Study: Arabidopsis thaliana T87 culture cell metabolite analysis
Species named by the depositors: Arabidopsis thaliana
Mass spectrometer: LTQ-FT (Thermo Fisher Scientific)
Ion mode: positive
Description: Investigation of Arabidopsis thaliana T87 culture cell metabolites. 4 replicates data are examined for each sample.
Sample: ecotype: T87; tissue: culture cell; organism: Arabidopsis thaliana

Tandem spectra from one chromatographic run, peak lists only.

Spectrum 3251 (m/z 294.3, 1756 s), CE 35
strong (>30%): 249.1
medium (5-30%): 250.0
weak (<5%): 173.1

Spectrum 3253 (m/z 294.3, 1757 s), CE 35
strong (>30%): 249.1
medium (5-30%): 250.0
weak (<5%): 173.0

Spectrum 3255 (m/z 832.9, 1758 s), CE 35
strong (>30%): 783.5 763.4 807.0 801.5 803.0 813.9 784.5 797.2 819.9 772.1 649.7 790.4
medium (5-30%): 815.3 817.0 789.6 719.3 760.4 811.1 773.3 572.3 674.2 822.4 788.4 795.0 666.8 709.6 705.4 793.3

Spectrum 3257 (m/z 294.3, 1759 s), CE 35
strong (>30%): 249.0
medium (5-30%): 250.0
weak (<5%): 173.1

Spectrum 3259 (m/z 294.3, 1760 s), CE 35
strong (>30%): 249.0
medium (5-30%): 250.0
weak (<5%): 173.0

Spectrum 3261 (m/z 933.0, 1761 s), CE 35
strong (>30%): 879.4 904.9 830.1 910.8 918.4 897.7 837.6 885.6 901.2 799.1 845.5 916.2 909.8 745.2 913.2 850.1 887.3 825.5 834.7 869.7 890.8 803.1 880.6
medium (5-30%): 908.7 915.0 846.7 799.9 858.9

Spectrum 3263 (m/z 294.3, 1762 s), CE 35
strong (>30%): 249.0
medium (5-30%): 250.1
weak (<5%): 173.1

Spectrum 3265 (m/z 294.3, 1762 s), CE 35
strong (>30%): 249.1
medium (5-30%): 250.2
weak (<5%): 173.0

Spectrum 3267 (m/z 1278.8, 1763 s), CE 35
strong (>30%): 1256.2 1252.6 1111.8 1253.4 1106.2 1257.0 1112.8 1217.5 1251.0 1183.6 1255.3 1260.8 1156.9 1122.6 1222.7 1196.7 1197.8 1249.2 1154.7 1240.0 1107.2 1263.2 1179.6 1113.8 1026.9 1235.6 1258.7 1215.8

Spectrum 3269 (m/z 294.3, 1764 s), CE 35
strong (>30%): 249.1
medium (5-30%): 250.1
weak (<5%): 173.1

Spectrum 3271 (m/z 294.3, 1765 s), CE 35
strong (>30%): 249.1
medium (5-30%): 250.2
weak (<5%): 173.2

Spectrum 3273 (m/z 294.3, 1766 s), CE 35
strong (>30%): 249.0
medium (5-30%): 250.1
weak (<5%): 173.0
